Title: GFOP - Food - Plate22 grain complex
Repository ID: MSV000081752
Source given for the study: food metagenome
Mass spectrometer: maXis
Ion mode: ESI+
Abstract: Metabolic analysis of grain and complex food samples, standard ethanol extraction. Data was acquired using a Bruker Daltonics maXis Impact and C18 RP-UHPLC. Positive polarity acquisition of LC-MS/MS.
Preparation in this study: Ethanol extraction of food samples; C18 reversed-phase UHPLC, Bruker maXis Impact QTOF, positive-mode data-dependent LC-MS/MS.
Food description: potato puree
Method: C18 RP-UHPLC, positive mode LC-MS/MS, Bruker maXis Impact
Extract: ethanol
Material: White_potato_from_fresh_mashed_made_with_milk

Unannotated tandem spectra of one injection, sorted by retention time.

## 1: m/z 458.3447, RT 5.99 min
m (5 to 25%) | 194.117, 255.175, 367.300, 413.305, 458.343
s (25 to 60%) | 236.162, 300.178, 366.297, 412.303
vs (over 60%) | 254.173

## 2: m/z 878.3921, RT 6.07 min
m (5 to 25%) | 309.126, 326.134
vs (over 60%) | 308.123

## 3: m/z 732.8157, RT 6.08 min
m (5 to 25%) | 305.115, 314.118, 448.685, 457.688, 590.246, 590.747
s (25 to 60%) | 448.185, 457.190
vs (over 60%) | 447.681, 456.687

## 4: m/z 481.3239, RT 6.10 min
w (up to 5%) | 316.245, 317.256
m (5 to 25%) | 205.167, 287.245, 289.259, 315.241, 334.254, 335.266, 481.325
vs (over 60%) | 333.250

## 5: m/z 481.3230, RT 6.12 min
m (5 to 25%) | 205.167, 286.143, 287.245, 315.241, 316.244, 334.254, 335.267, 481.322
vs (over 60%) | 333.251

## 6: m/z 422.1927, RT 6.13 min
m (5 to 25%) | 105.069, 274.120, 288.135, 320.162, 334.141, 349.161, 375.298, 394.162, 422.194
vs (over 60%) | 348.157

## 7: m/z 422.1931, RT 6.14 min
m (5 to 25%) | 105.069, 229.084, 274.120, 288.136, 320.162, 330.146, 394.162, 422.193
s (25 to 60%) | 349.160
vs (over 60%) | 348.156

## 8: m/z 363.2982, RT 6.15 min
w (up to 5%) | 137.106, 138.114, 177.139, 265.188, 320.126, 346.284, 348.306
m (5 to 25%) | 345.288, 347.302
vs (over 60%) | 363.298

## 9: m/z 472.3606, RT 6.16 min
m (5 to 25%) | 194.116, 212.125, 269.192, 381.318, 472.362
s (25 to 60%) | 250.179, 314.193, 380.313, 426.319
vs (over 60%) | 268.189

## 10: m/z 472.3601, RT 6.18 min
m (5 to 25%) | 286.201, 381.315, 472.357
s (25 to 60%) | 194.116, 250.178, 269.192, 314.194, 380.313, 426.319
vs (over 60%) | 268.188

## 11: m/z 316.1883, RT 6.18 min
m (5 to 25%) | 91.054, 110.061, 131.085, 138.053, 157.066, 159.116, 268.164
s (25 to 60%) | 117.069, 316.187
vs (over 60%) | 156.064

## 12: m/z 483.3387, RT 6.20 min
w (up to 5%) | 359.268, 361.282, 453.290
m (5 to 25%) | 314.172, 377.277, 379.294, 455.308, 465.331
s (25 to 60%) | 481.324
vs (over 60%) | 483.339

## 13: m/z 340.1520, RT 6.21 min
m (5 to 25%) | 181.064, 196.072, 197.082, 198.090, 238.086, 266.150, 294.146, 340.154
s (25 to 60%) | 226.083
vs (over 60%) | 225.077

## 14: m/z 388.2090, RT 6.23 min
w (up to 5%) | 360.178
m (5 to 25%) | 172.074, 186.089, 198.089, 246.110, 254.152, 258.110, 315.176, 388.209
vs (over 60%) | 314.172

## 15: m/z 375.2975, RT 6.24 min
w (up to 5%) | 189.131
m (5 to 25%) | 251.153, 357.290
vs (over 60%) | 375.300

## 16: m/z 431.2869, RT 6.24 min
m (5 to 25%) | 133.064, 163.086, 192.119, 217.132, 260.182, 403.294, 404.298
s (25 to 60%) | 431.286
vs (over 60%) | 191.116, 259.177

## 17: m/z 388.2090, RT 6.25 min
m (5 to 25%) | 186.090, 198.089, 229.083, 246.110, 254.151, 286.177, 315.176, 388.209
s (25 to 60%) | 258.110
vs (over 60%) | 314.172

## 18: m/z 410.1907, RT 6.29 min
w (up to 5%) | 376.263
m (5 to 25%) | 107.084, 135.080, 236.103, 306.178, 350.169
vs (over 60%) | 119.084

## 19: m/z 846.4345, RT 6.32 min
m (5 to 25%) | 135.079, 281.136, 416.212, 438.194
s (25 to 60%) | 119.084, 415.208
vs (over 60%) | 437.190

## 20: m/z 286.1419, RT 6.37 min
m (5 to 25%) | 159.044, 173.057, 200.141, 202.056, 286.142
s (25 to 60%) | 115.054, 135.042, 143.047, 171.042
vs (over 60%) | 201.053

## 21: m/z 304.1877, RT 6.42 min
m (5 to 25%) | 91.055, 106.063, 107.048, 122.092, 152.068, 208.127, 213.091, 302.300
vs (over 60%) | 135.042

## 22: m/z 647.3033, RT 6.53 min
m (5 to 25%) | 335.142, 336.153, 337.103, 352.150
vs (over 60%) | 334.139

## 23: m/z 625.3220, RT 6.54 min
m (5 to 25%) | 112.075, 169.063, 199.074, 228.071, 313.160, 622.025
s (25 to 60%) | 227.068
vs (over 60%) | 312.157

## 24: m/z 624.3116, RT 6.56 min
w (up to 5%) | 197.058
m (5 to 25%) | 112.075, 169.063, 199.073, 228.072, 313.160, 540.003
s (25 to 60%) | 227.068, 622.025
vs (over 60%) | 312.157

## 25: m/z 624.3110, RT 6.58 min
w (up to 5%) | 197.058
m (5 to 25%) | 112.075, 169.063, 199.074, 228.072, 313.160, 540.003
s (25 to 60%) | 622.025
vs (over 60%) | 227.068, 312.157

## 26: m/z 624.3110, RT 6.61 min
m (5 to 25%) | 112.075, 169.063, 197.058, 199.073, 228.072, 313.160, 540.002
s (25 to 60%) | 622.024
vs (over 60%) | 227.068, 312.157

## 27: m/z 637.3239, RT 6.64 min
m (5 to 25%) | 112.075, 161.058, 165.113, 228.070, 313.161, 327.175, 337.270
s (25 to 60%) | 227.069, 312.157
vs (over 60%) | 326.173

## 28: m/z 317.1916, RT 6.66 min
w (up to 5%) | 86.096, 187.073, 213.089
m (5 to 25%) | 112.075, 136.046, 168.137, 194.152
vs (over 60%) | 135.043

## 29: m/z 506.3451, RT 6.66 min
m (5 to 25%) | 303.179
s (25 to 60%) | 120.080, 285.165, 349.185, 414.296, 460.302, 506.346
vs (over 60%) | 284.163, 302.172, 348.178

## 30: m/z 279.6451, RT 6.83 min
s (25 to 60%) | 104.105, 124.998, 133.065, 136.932, 154.940, 180.956, 198.965, 216.976, 228.976
vs (over 60%) | 184.072

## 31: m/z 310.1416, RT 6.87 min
m (5 to 25%) | 141.068, 169.063, 180.079, 181.086, 182.094, 210.088, 264.135, 282.145, 310.141
vs (over 60%) | 209.082

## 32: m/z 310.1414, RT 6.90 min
m (5 to 25%) | 141.070, 169.063, 180.078, 181.085, 182.093, 264.136, 282.149, 310.140
s (25 to 60%) | 210.087
vs (over 60%) | 209.081

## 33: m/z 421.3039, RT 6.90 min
m (5 to 25%) | 355.272, 371.267, 373.281, 385.282, 402.281, 404.298
s (25 to 60%) | 401.276, 403.294
vs (over 60%) | 419.287, 421.304

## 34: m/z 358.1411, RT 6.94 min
m (5 to 25%) | 131.046, 180.082, 181.086, 210.089, 222.089, 246.111, 312.140, 330.145
s (25 to 60%) | 358.142
vs (over 60%) | 209.082

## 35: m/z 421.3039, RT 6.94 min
m (5 to 25%) | 355.273, 357.289, 373.281, 383.265, 385.281, 401.278, 404.297
s (25 to 60%) | 403.293, 419.287
vs (over 60%) | 421.304

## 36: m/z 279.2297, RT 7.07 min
m (5 to 25%) | 67.055, 109.098, 121.102, 123.116, 131.084, 135.114, 145.101
s (25 to 60%) | 107.085
vs (over 60%) | 81.070, 95.085

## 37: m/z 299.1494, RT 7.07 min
m (5 to 25%) | 115.053, 143.047, 171.042, 199.075, 286.139
s (25 to 60%) | 135.042, 141.069, 169.064, 227.067
vs (over 60%) | 201.053

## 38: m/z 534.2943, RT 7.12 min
m (5 to 25%) | 429.271, 488.289
s (25 to 60%) | 314.173, 360.201, 428.267, 430.280, 475.275
vs (over 60%) | 359.195, 474.271, 534.292

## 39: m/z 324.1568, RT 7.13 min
w (up to 5%) | 167.074
m (5 to 25%) | 180.082, 181.088, 182.097, 222.090, 278.152, 296.161
s (25 to 60%) | 210.088, 324.157
vs (over 60%) | 209.081

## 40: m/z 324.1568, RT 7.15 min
m (5 to 25%) | 165.068, 181.086, 182.095, 211.093, 222.089, 278.153, 296.161
s (25 to 60%) | 210.088, 324.156
vs (over 60%) | 209.081

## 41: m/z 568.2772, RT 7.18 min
m (5 to 25%) | 192.100, 201.053, 336.158, 401.099, 458.193
s (25 to 60%) | 166.085, 310.140, 338.137, 373.104
vs (over 60%) | 486.188

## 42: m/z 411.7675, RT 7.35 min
m (5 to 25%) | 154.122, 227.179, 273.184, 319.191, 337.202, 339.220, 355.218, 366.301
vs (over 60%) | 226.179, 272.183

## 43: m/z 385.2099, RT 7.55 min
m (5 to 25%) | 225.038, 350.239, 385.210
vs (over 60%) | 349.233

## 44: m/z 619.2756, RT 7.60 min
m (5 to 25%) | 331.952, 393.971, 413.975, 415.972, 455.987, 475.992, 619.273
s (25 to 60%) | 477.987, 558.015
vs (over 60%) | 540.004

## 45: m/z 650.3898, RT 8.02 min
w (up to 5%) | 310.283, 525.291, 569.316
m (5 to 25%) | 185.076, 283.266, 309.282, 481.262, 650.390
vs (over 60%) | 184.075

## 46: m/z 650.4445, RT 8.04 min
m (5 to 25%) | 185.079, 309.283, 310.285, 650.445
vs (over 60%) | 184.074

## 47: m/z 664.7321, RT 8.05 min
m (5 to 25%) | 121.100, 133.086, 184.075, 283.266, 437.240, 481.271, 662.729
s (25 to 60%) | 310.283
vs (over 60%) | 309.282, 664.729

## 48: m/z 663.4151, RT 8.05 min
m (5 to 25%) | 87.045, 283.268, 393.204, 525.296, 613.344, 622.046
s (25 to 60%) | 310.284, 481.261, 569.322
vs (over 60%) | 309.282

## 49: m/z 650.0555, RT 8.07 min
m (5 to 25%) | 265.255, 310.284, 437.237, 481.268, 525.292, 569.313, 648.378
s (25 to 60%) | 309.280, 650.056
vs (over 60%) | 184.076

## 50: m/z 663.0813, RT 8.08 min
m (5 to 25%) | 133.085, 265.254, 305.158, 437.243, 481.264, 525.296, 569.317, 569.409
s (25 to 60%) | 310.283
vs (over 60%) | 309.282

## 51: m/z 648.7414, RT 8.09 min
m (5 to 25%) | 89.061, 133.086, 135.118, 310.287, 437.242, 569.317, 646.299
s (25 to 60%) | 184.075, 525.296
vs (over 60%) | 309.281

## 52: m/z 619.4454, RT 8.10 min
m (5 to 25%) | 309.283, 393.976, 413.981, 415.976, 455.993, 475.997
s (25 to 60%) | 477.993, 558.023
vs (over 60%) | 540.010, 619.445

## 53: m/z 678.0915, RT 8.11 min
m (5 to 25%) | 133.087, 177.111, 310.282, 393.213, 481.270, 569.317, 577.527, 578.538
vs (over 60%) | 184.074, 309.280

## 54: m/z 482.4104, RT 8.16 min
s (25 to 60%) | 89.057, 149.099, 177.116, 480.384
vs (over 60%) | 133.088, 133.101, 283.178, 480.522

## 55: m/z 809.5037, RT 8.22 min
m (5 to 25%) | 146.983, 310.287, 601.528, 623.513, 747.504, 748.512, 807.578
s (25 to 60%) | 309.282, 806.578
vs (over 60%) | 809.498

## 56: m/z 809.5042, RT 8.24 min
m (5 to 25%) | 310.288, 601.529, 624.515, 747.505, 807.581
s (25 to 60%) | 146.983, 623.510, 806.577
vs (over 60%) | 309.282, 809.499

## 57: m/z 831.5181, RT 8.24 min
w (up to 5%) | 239.241
m (5 to 25%) | 309.284, 577.521, 831.511
s (25 to 60%) | 576.515
vs (over 60%) | 575.512

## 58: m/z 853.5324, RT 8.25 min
w (up to 5%) | 284.026
m (5 to 25%) | 310.287, 576.514, 577.522, 597.491
s (25 to 60%) | 309.282, 853.526
vs (over 60%) | 283.022, 575.512

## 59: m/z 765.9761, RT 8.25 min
w (up to 5%) | 184.075, 265.255, 481.275, 575.511, 577.532, 743.466
m (5 to 25%) | 133.089, 310.286
s (25 to 60%) | 309.282
vs (over 60%) | 765.973

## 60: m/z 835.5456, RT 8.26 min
w (up to 5%) | 263.240, 313.279
m (5 to 25%) | 239.240, 577.525, 578.530, 832.014, 832.516
s (25 to 60%) | 576.516
vs (over 60%) | 575.513

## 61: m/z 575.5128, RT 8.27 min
m (5 to 25%) | 81.072, 95.087, 109.101, 123.120, 133.103, 137.135, 149.132, 239.239, 263.243
vs (over 60%) | 575.513

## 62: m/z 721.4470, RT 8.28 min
m (5 to 25%) | 109.103, 265.256, 310.286, 579.535, 601.525, 621.489
s (25 to 60%) | 309.285, 578.530
vs (over 60%) | 577.527, 721.447

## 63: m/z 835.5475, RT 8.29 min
w (up to 5%) | 263.241
m (5 to 25%) | 239.242, 577.526, 578.532
s (25 to 60%) | 576.517
vs (over 60%) | 575.514

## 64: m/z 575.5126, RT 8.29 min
m (5 to 25%) | 95.087, 109.103, 123.119, 133.099, 135.121, 137.134, 239.241, 263.242, 309.290
vs (over 60%) | 575.516

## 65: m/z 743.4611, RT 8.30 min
m (5 to 25%) | 306.286, 575.516, 599.514, 600.518, 601.527
s (25 to 60%) | 184.076, 309.285, 604.547, 743.459
vs (over 60%) | 603.545

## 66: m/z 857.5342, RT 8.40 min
w (up to 5%) | 597.500, 601.531
m (5 to 25%) | 284.028, 575.517, 576.520, 577.528, 603.546, 857.533
vs (over 60%) | 283.025

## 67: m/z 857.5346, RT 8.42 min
m (5 to 25%) | 284.029, 575.515, 576.519, 577.526, 603.548, 857.535
vs (over 60%) | 283.024

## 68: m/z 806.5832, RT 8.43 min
m (5 to 25%) | 184.078, 602.537, 749.506
s (25 to 60%) | 601.530, 624.518, 747.509, 748.517
vs (over 60%) | 146.984, 623.514, 806.586

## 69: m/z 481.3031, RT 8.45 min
w (up to 5%) | 335.013
m (5 to 25%) | 356.237
s (25 to 60%) | 355.233
vs (over 60%) | 481.302

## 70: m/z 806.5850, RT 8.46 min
m (5 to 25%) | 184.077, 481.304, 602.536
s (25 to 60%) | 601.532, 624.515, 748.514
vs (over 60%) | 146.985, 623.515, 747.512, 806.586

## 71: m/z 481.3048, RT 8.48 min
m (5 to 25%) | 89.063, 337.208, 356.233, 357.241
s (25 to 60%) | 355.232
vs (over 60%) | 481.303

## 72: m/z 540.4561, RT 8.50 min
m (5 to 25%) | 177.114
s (25 to 60%) | 89.061
vs (over 60%) | 133.088, 327.210

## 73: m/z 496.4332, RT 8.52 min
m (5 to 25%) | 89.061, 177.118, 283.179
s (25 to 60%) | 133.090
vs (over 60%) | 494.577

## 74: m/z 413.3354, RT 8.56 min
w (up to 5%) | 184.080, 319.200, 321.216, 357.246
m (5 to 25%) | 337.216, 339.229
vs (over 60%) | 413.335

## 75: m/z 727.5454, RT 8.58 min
m (5 to 25%) | 95.090, 135.118, 183.043, 263.243, 265.261, 309.286, 337.279, 603.539
s (25 to 60%) | 602.538
vs (over 60%) | 601.536

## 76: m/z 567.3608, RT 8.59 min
w (up to 5%) | 310.320, 327.347
m (5 to 25%) | 282.284, 284.272, 311.301
s (25 to 60%) | 283.271
vs (over 60%) | 567.360

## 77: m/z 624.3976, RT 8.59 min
w (up to 5%) | 478.002
m (5 to 25%) | 540.021
vs (over 60%) | 622.047

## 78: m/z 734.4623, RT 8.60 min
m (5 to 25%) | 310.284
s (25 to 60%) | 184.078, 309.290
vs (over 60%) | 734.461

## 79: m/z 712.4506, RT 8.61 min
w (up to 5%) | 184.081, 349.191
m (5 to 25%) | 310.289
s (25 to 60%) | 309.289
vs (over 60%) | 712.449

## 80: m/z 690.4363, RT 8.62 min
w (up to 5%) | 89.064, 99.047, 109.105, 121.100, 133.089, 305.165, 311.288
m (5 to 25%) | 310.293
s (25 to 60%) | 309.287
vs (over 60%) | 690.436

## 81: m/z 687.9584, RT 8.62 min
w (up to 5%) | 166.091, 524.296
m (5 to 25%) | 133.087, 310.289
vs (over 60%) | 309.288

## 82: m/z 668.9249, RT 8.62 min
w (up to 5%) | 89.065, 177.118, 309.249, 435.234, 622.049
m (5 to 25%) | 310.292
s (25 to 60%) | 309.287
vs (over 60%) | 668.924

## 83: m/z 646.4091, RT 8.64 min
w (up to 5%) | 89.062, 133.088
m (5 to 25%) | 310.290
s (25 to 60%) | 309.287
vs (over 60%) | 646.409

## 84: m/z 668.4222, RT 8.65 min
w (up to 5%) | 89.062, 133.087, 437.247, 479.255, 622.053
m (5 to 25%) | 310.289
s (25 to 60%) | 309.288
vs (over 60%) | 668.421

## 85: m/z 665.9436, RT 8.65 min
w (up to 5%) | 89.064, 311.301
m (5 to 25%) | 133.089, 310.290, 622.049
vs (over 60%) | 309.288

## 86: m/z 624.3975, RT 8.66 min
w (up to 5%) | 478.004, 558.033
m (5 to 25%) | 309.287, 540.021, 624.395
vs (over 60%) | 622.047

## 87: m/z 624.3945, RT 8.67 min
w (up to 5%) | 478.002, 558.031
m (5 to 25%) | 309.287, 540.021
s (25 to 60%) | 624.393
vs (over 60%) | 622.045

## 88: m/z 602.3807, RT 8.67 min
w (up to 5%) | 133.089, 265.257
m (5 to 25%) | 310.289
s (25 to 60%) | 309.286
vs (over 60%) | 602.380

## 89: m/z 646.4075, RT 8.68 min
w (up to 5%) | 89.062, 115.932, 133.089, 144.081, 437.251
m (5 to 25%) | 310.291
vs (over 60%) | 309.287, 646.406

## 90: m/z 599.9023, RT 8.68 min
w (up to 5%) | 89.063, 177.115
m (5 to 25%) | 133.090, 310.290
vs (over 60%) | 309.286

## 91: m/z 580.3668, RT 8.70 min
w (up to 5%) | 577.533
m (5 to 25%) | 310.290
s (25 to 60%) | 309.286
vs (over 60%) | 580.366

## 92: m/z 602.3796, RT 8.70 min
w (up to 5%) | 133.089, 135.119, 177.116, 265.260
m (5 to 25%) | 310.291
s (25 to 60%) | 309.286
vs (over 60%) | 602.380

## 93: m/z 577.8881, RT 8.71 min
w (up to 5%) | 133.088
m (5 to 25%) | 95.088, 109.104, 310.290
s (25 to 60%) | 575.520
vs (over 60%) | 309.287

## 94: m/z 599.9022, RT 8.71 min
m (5 to 25%) | 133.090, 265.258, 310.291
vs (over 60%) | 309.287

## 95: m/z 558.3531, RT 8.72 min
m (5 to 25%) | 310.289
s (25 to 60%) | 309.286
vs (over 60%) | 558.353

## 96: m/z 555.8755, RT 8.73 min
w (up to 5%) | 133.088, 265.258, 305.165
m (5 to 25%) | 310.291
vs (over 60%) | 309.286

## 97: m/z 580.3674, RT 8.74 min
w (up to 5%) | 95.088, 135.120
m (5 to 25%) | 133.088, 310.289, 577.528
vs (over 60%) | 309.286, 580.366

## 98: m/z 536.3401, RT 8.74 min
w (up to 5%) | 89.062
m (5 to 25%) | 310.289
s (25 to 60%) | 309.286
vs (over 60%) | 536.339

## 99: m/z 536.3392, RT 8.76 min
w (up to 5%) | 89.063, 121.104, 265.260, 311.293
m (5 to 25%) | 310.289
s (25 to 60%) | 309.286
vs (over 60%) | 536.340

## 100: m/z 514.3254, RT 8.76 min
w (up to 5%) | 89.063, 109.105, 121.098, 311.295
m (5 to 25%) | 310.290
s (25 to 60%) | 309.287
vs (over 60%) | 514.326

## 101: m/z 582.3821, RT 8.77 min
w (up to 5%) | 121.104, 133.089, 166.094, 349.195, 393.219
m (5 to 25%) | 310.291, 580.367, 580.871
s (25 to 60%) | 309.287
vs (over 60%) | 582.383

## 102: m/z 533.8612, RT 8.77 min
w (up to 5%) | 135.119
m (5 to 25%) | 133.086, 265.259, 310.288
vs (over 60%) | 309.287

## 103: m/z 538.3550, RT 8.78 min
w (up to 5%) | 133.089
m (5 to 25%) | 310.289, 536.340, 536.839
s (25 to 60%) | 309.286
vs (over 60%) | 538.354

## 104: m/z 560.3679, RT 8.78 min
w (up to 5%) | 121.103, 133.088, 177.116, 311.291, 393.218, 558.857
m (5 to 25%) | 310.292, 558.351
s (25 to 60%) | 309.287
vs (over 60%) | 560.368

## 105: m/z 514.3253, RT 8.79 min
m (5 to 25%) | 133.091, 310.291
s (25 to 60%) | 514.324
vs (over 60%) | 309.287

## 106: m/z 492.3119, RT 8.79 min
m (5 to 25%) | 133.087, 265.264, 309.241
s (25 to 60%) | 310.292
vs (over 60%) | 309.286, 492.313

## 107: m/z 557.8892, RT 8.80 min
w (up to 5%) | 177.119, 247.253
m (5 to 25%) | 133.089, 437.238
s (25 to 60%) | 310.289
vs (over 60%) | 309.286

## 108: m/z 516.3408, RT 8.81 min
w (up to 5%) | 89.063, 514.326
m (5 to 25%) | 310.290
s (25 to 60%) | 309.286
vs (over 60%) | 516.341

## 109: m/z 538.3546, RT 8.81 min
w (up to 5%) | 83.088, 265.263
m (5 to 25%) | 310.290, 536.335, 536.844
s (25 to 60%) | 309.287
vs (over 60%) | 538.354

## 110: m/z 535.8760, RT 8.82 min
w (up to 5%) | 133.093, 144.085, 393.216
m (5 to 25%) | 97.103, 311.293
s (25 to 60%) | 310.289
vs (over 60%) | 309.286

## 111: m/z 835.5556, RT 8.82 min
w (up to 5%) | 263.244, 578.533
m (5 to 25%) | 239.243, 577.529
s (25 to 60%) | 576.522
vs (over 60%) | 575.519

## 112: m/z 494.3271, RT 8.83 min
w (up to 5%) | 95.089, 109.104, 121.105, 133.090, 135.121, 491.818, 492.568
m (5 to 25%) | 310.288
s (25 to 60%) | 309.285
vs (over 60%) | 494.326

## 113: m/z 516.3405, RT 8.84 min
w (up to 5%) | 135.122
m (5 to 25%) | 310.285, 514.326, 514.828
s (25 to 60%) | 309.285
vs (over 60%) | 516.342

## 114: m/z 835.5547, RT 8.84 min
w (up to 5%) | 263.243, 313.283, 578.535
m (5 to 25%) | 239.243, 577.529
s (25 to 60%) | 576.522
vs (over 60%) | 575.519

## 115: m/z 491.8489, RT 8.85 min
m (5 to 25%) | 133.087
s (25 to 60%) | 310.292
vs (over 60%) | 309.287

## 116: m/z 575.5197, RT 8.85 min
m (5 to 25%) | 81.073, 95.088, 109.103, 123.122, 137.135, 151.152, 239.243, 245.228, 263.243
vs (over 60%) | 575.519

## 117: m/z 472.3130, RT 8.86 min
s (25 to 60%) | 309.286
vs (over 60%) | 472.310

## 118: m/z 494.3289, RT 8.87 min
m (5 to 25%) | 270.320
s (25 to 60%) | 492.311, 492.816
vs (over 60%) | 309.291, 494.329
